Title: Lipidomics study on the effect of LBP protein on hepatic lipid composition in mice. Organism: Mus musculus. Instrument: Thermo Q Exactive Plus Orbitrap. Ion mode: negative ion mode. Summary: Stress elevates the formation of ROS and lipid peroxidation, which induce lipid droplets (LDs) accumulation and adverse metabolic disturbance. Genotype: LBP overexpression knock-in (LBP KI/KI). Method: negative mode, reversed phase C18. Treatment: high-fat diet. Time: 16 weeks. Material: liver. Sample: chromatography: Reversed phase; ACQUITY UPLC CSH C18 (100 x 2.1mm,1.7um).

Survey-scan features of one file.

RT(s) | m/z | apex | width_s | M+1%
2 | 493.239 | 1.4e5 | 3 | -
2 | 225.895 | 1.4e5 | 3 | -
2 | 266.150 | 1.3e5 | 4 | -
2 | 239.948 | 1.0e5 | 6 | -
2 | 232.930 | 7.0e4 | 6 | -
2 | 233.929 | 5.6e4 | 48 | -
2 | 272.796 | 4.7e4 | 38 | -
2 | 503.878 | 3.9e4 | 10 | -
4 | 592.773 | 4.3e4 | 24 | -
5 | 330.875 | 3.8e4 | 17 | -
6 | 728.746 | 4.5e4 | 8 | -
9 | 340.833 | 3.8e4 | 20 | -
15 | 784.760 | 4.3e4 | 15 | -
15 | 215.986 | 4.0e4 | 28 | -
16 | 214.992 | 4.2e4 | 30 | -
17 | 624.865 | 5.2e4 | 41 | -
19 | 301.540 | 4.7e4 | 18 | -
19 | 299.184 | 4.1e4 | 34 | -
19 | 854.763 | 4.0e4 | 8 | -
19 | 373.902 | 3.9e4 | 45 | -
20 | 503.878 | 5.3e4 | 31 | -
23 | 728.746 | 4.0e4 | 26 | -
24 | 515.893 | 4.0e4 | 16 | -
28 | 262.136 | 4.2e4 | 16 | -
28 | 486.878 | 4.2e4 | 23 | -
30 | 221.116 | 4.0e4 | 15 | -
31 | 299.221 | 4.4e4 | 34 | -
31 | 510.878 | 4.0e4 | 38 | -
34 | 724.805 | 4.8e4 | 35 | -
35 | 509.876 | 4.9e4 | 26 | -
36 | 506.858 | 5.0e4 | 34 | -
36 | 398.909 | 4.4e4 | 23 | -
38 | 437.845 | 5.5e4 | 15 | -
40 | 232.922 | 7.9e4 | 7 | -
42 | 317.878 | 5.1e4 | 18 | -
42 | 301.544 | 4.7e4 | 27 | -
43 | 468.893 | 4.7e4 | 49 | -
43 | 299.000 | 4.1e4 | 16 | -
44 | 604.808 | 5.0e4 | 23 | -
44 | 754.822 | 4.3e4 | 31 | -
47 | 215.067 | 4.3e4 | 46 | -
59 | 207.049 | 3.1e5 | 10 | -
63 | 312.093 | 1.9e5 | 8 | -
64 | 443.876 | 2.7e5 | 12 | -
64 | 240.971 | 2.2e5 | 23 | -
64 | 374.263 | 1.8e5 | 8 | -
64 | 473.072 | 1.2e5 | 11 | -
65 | 257.137 | 2.0e5 | 9 | -
65 | 511.862 | 2.0e5 | 8 | -
65 | 584.803 | 1.4e5 | 15 | -
66 | 216.047 | 2.1e5 | 41 | -
66 | 487.902 | 2.0e5 | 13 | -
66 | 246.037 | 1.4e5 | 20 | -
66 | 527.837 | 1.4e5 | 12 | -
66 | 503.875 | 1.1e5 | 9 | -
68 | 308.958 | 3.0e5 | 21 | -
68 | 432.854 | 2.9e5 | 15 | -
68 | 348.893 | 2.8e5 | 21 | -
68 | 628.829 | 2.2e5 | 9 | -
68 | 600.777 | 2.1e5 | 13 | -
68 | 644.803 | 1.9e5 | 16 | -
68 | 500.841 | 1.7e5 | 18 | -
68 | 660.776 | 1.7e5 | 15 | -
68 | 544.867 | 1.7e5 | 17 | -
68 | 460.906 | 1.6e5 | 16 | -
68 | 723.810 | 1.5e5 | 7 | -
68 | 436.945 | 1.4e5 | 15 | -
68 | 352.984 | 1.3e5 | 9 | -
68 | 410.891 | 1.2e5 | 11 | -
68 | 595.825 | 1.2e5 | 8 | -
68 | 684.737 | 1.1e5 | 13 | -
68 | 332.920 | 1.1e5 | 12 | -
68 | 518.813 | 1.0e5 | 12 | -
68 | 382.839 | 7.5e4 | 15 | -
68 | 780.776 | 6.7e4 | 9 | -
69 | 560.841 | 2.9e5 | 17 | -
69 | 420.248 | 2.3e5 | 9 | -
69 | 424.867 | 2.1e5 | 19 | -
69 | 453.283 | 1.9e5 | 9 | -
69 | 374.242 | 1.3e5 | 9 | -
69 | 520.906 | 1.3e5 | 21 | -
69 | 700.711 | 1.1e5 | 8 | -
69 | 578.814 | 9.7e4 | 16 | -
69 | 668.763 | 9.5e4 | 12 | -
69 | 506.786 | 9.3e4 | 9 | -
69 | 232.021 | 9.2e4 | 20 | -
69 | 562.839 | 8.6e4 | 15 | -
69 | 398.864 | 8.4e4 | 19 | -
69 | 676.750 | 7.6e4 | 11 | -
69 | 257.174 | 7.3e4 | 16 | -
69 | 370.812 | 6.7e4 | 12 | -
69 | 326.931 | 6.3e4 | 16 | -
70 | 452.919 | 1.6e5 | 20 | -
70 | 468.893 | 1.3e5 | 16 | -
70 | 384.932 | 1.1e5 | 20 | -
70 | 552.854 | 9.9e4 | 17 | -
70 | 588.894 | 9.1e4 | 17 | -
70 | 655.824 | 8.4e4 | 15 | -
70 | 366.865 | 8.3e4 | 16 | -
70 | 248.923 | 8.0e4 | 11 | -
70 | 504.932 | 7.7e4 | 15 | -
70 | 739.784 | 7.1e4 | 12 | -
70 | 590.748 | 7.0e4 | 11 | -
70 | 430.153 | 5.8e4 | 16 | -
70 | 622.839 | 5.6e4 | 12 | -
70 | 538.879 | 5.2e4 | 16 | -
72 | 476.880 | 2.8e5 | 21 | -
72 | 340.906 | 2.7e5 | 20 | -
72 | 448.828 | 2.6e5 | 19 | -
72 | 532.789 | 2.6e5 | 18 | -
72 | 516.815 | 2.4e5 | 20 | -
72 | 380.841 | 2.3e5 | 16 | -
72 | 218.013 | 2.1e5 | 20 | -
72 | 219.008 | 1.8e5 | 17 | -
72 | 464.802 | 1.4e5 | 16 | -
72 | 616.750 | 1.3e5 | 13 | -
72 | 243.158 | 1.1e5 | 20 | -
72 | 494.853 | 1.0e5 | 15 | -
72 | 812.725 | 9.6e4 | 9 | -
72 | 688.828 | 9.4e4 | 16 | -
72 | 744.736 | 8.7e4 | 12 | -
72 | 382.891 | 7.7e4 | 16 | -
72 | 646.801 | 7.1e4 | 15 | -
72 | 286.852 | 7.1e4 | 17 | -
72 | 380.970 | 6.9e4 | 23 | -
72 | 788.762 | 5.9e4 | 12 | -
72 | 424.996 | 5.4e4 | 23 | -
72 | 548.891 | 4.9e4 | 9 | -
72 | 297.168 | 4.4e4 | 27 | -
72 | 606.722 | 4.1e4 | 11 | -
73 | 296.880 | 2.7e5 | 20 | -
73 | 576.816 | 2.4e5 | 19 | -
73 | 536.880 | 2.0e5 | 17 | -
73 | 368.958 | 1.8e5 | 21 | -
73 | 728.763 | 1.2e5 | 17 | -
73 | 548.763 | 1.0e5 | 11 | -
73 | 592.789 | 1.0e5 | 12 | -
73 | 534.788 | 7.6e4 | 17 | -
73 | 664.867 | 6.6e4 | 7 | -
73 | 636.816 | 6.4e4 | 15 | -
73 | 298.878 | 5.8e4 | 13 | -
73 | 618.750 | 5.5e4 | 13 | -
73 | 686.735 | 5.2e4 | 9 | -
73 | 244.024 | 5.1e4 | 31 | -
73 | 484.823 | 4.6e4 | 11 | -
73 | 880.711 | 4.4e4 | 9 | -
73 | 253.143 | 4.2e4 | 31 | -
74 | 492.854 | 3.1e5 | 21 | -
74 | 826.556 | 8.7e4 | 8 | -
74 | 211.132 | 7.8e4 | 12 | -
74 | 421.160 | 5.2e4 | 7 | -
76 | 236.103 | 2.1e5 | 11 | -
76 | 508.828 | 1.4e5 | 17 | -
76 | 473.236 | 1.0e5 | 9 | -
76 | 361.161 | 8.0e4 | 13 | -
76 | 297.151 | 7.6e4 | 9 | -
76 | 405.187 | 7.6e4 | 7 | -
76 | 262.073 | 6.8e4 | 12 | -
76 | 390.237 | 6.7e4 | 7 | -
76 | 255.158 | 5.6e4 | 24 | -
76 | 470.021 | 5.0e4 | 17 | -
77 | 273.048 | 1.9e5 | 27 | -
77 | 221.153 | 1.4e5 | 11 | -
77 | 220.145 | 6.2e4 | 11 | -
77 | 377.134 | 5.5e4 | 8 | -
78 | 426.837 | 1.4e5 | 24 | -
78 | 430.928 | 4.5e4 | 17 | -
80 | 214.998 | 1.0e5 | 46 | -
80 | 342.876 | 8.5e4 | 23 | -
80 | 522.877 | 6.3e4 | 31 | -
80 | 494.824 | 6.1e4 | 21 | -
80 | 514.889 | 5.7e4 | 12 | -
80 | 578.787 | 4.6e4 | 20 | -
80 | 576.942 | 4.5e4 | 8 | -
81 | 470.863 | 9.0e4 | 19 | -
81 | 442.810 | 6.1e4 | 13 | -
81 | 254.891 | 5.1e4 | 22 | -
81 | 302.836 | 4.6e4 | 8 | -
81 | 346.968 | 4.0e4 | 19 | -
81 | 243.195 | 3.9e4 | 14 | -
81 | 255.122 | 3.8e4 | 15 | -
82 | 311.166 | 2.4e5 | 12 | 27
82 | 322.164 | 1.1e5 | 8 | -
82 | 666.056 | 8.7e4 | 13 | -
82 | 690.798 | 4.5e4 | 12 | -
84 | 555.270 | 1.2e5 | 11 | 33
84 | 481.254 | 6.0e4 | 12 | -
84 | 498.916 | 5.9e4 | 27 | -
84 | 606.838 | 5.9e4 | 16 | -
84 | 771.233 | 5.4e4 | 10 | -
85 | 703.246 | 1.7e5 | 11 | 33
85 | 687.272 | 1.2e5 | 11 | -
85 | 538.850 | 7.6e4 | 19 | -
85 | 787.206 | 5.4e4 | 7 | -
85 | 650.866 | 4.7e4 | 15 | -
86 | 454.889 | 1.3e5 | 25 | -
86 | 302.942 | 1.1e5 | 27 | -
86 | 386.902 | 1.0e5 | 19 | 48
86 | 586.312 | 6.6e4 | 11 | -
88 | 263.007 | 1.5e5 | 43 | -
